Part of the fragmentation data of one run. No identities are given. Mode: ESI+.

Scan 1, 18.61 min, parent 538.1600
strong (>30%): 505.0793 521.0877
medium (5-30%): 281.0321 282.0418 283.0222 520.3221
weak (<5%): 504.1525

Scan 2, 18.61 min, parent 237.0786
strong (>30%): 104.1134 218.1429
medium (5-30%): 105.1201 134.9698 150.1351 166.1932 195.0393 196.0008 209.2171 219.2072
weak (<5%): 103.0847 159.0367 171.1903 207.0464 226.9497

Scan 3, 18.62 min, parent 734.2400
strong (>30%): 184.0731
medium (5-30%): 185.0767 237.0791 238.0797 239.0758
weak (<5%): 240.0768

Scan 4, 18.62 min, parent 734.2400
strong (>30%): 685.2079
medium (5-30%): 184.0434 185.0612 684.3719
weak (<5%): 237.1185 239.0746

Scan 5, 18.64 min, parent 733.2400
strong (>30%): 184.0224 684.1797
medium (5-30%): 237.0931 683.4080
weak (<5%): 238.0396 239.0368

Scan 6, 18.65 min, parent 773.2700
strong (>30%): 460.9977 536.3713 549.1995 714.1859 714.8105 756.5816
medium (5-30%): 472.2224 504.3138 513.0563 552.4501 675.6177 679.9963 697.4619 711.8082 754.8387 763.4218
weak (<5%): 761.5117

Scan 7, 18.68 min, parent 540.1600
strong (>30%): 507.0435 523.0073
medium (5-30%): 283.0222 285.0231
weak (<5%): 283.9700 506.1435

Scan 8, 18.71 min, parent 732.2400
strong (>30%): 184.0731 237.0791
medium (5-30%): 238.0797 239.0758
weak (<5%): 311.0981

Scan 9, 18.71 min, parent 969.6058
strong (>30%): 611.4062
medium (5-30%): 245.0937 311.2577 401.2082 612.4102
weak (<5%): 281.2468

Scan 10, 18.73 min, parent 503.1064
strong (>30%): 147.0656 149.0447 281.0510 299.0616 326.9657 415.0367
medium (5-30%): 221.0842 341.0175 344.9764 359.0284
weak (<5%): 167.0551 239.0949

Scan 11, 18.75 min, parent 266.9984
strong (>30%): 167.1357 169.0837 176.1061 249.2021 258.9600 259.8644
medium (5-30%): 149.1602 223.9754

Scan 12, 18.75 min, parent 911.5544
strong (>30%): 245.0936 311.2578 401.2084 611.4062
medium (5-30%): 189.0309 241.0623 281.2471
weak (<5%): 301.1557

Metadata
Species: Homo sapiens
Mass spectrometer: LTQ Velos ETD
Sample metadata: material: cerebrospinal fluid; clinical group: reference population, no known metabolic disease; method: LC-MS/MS lipidomics, positive mode
Dataset: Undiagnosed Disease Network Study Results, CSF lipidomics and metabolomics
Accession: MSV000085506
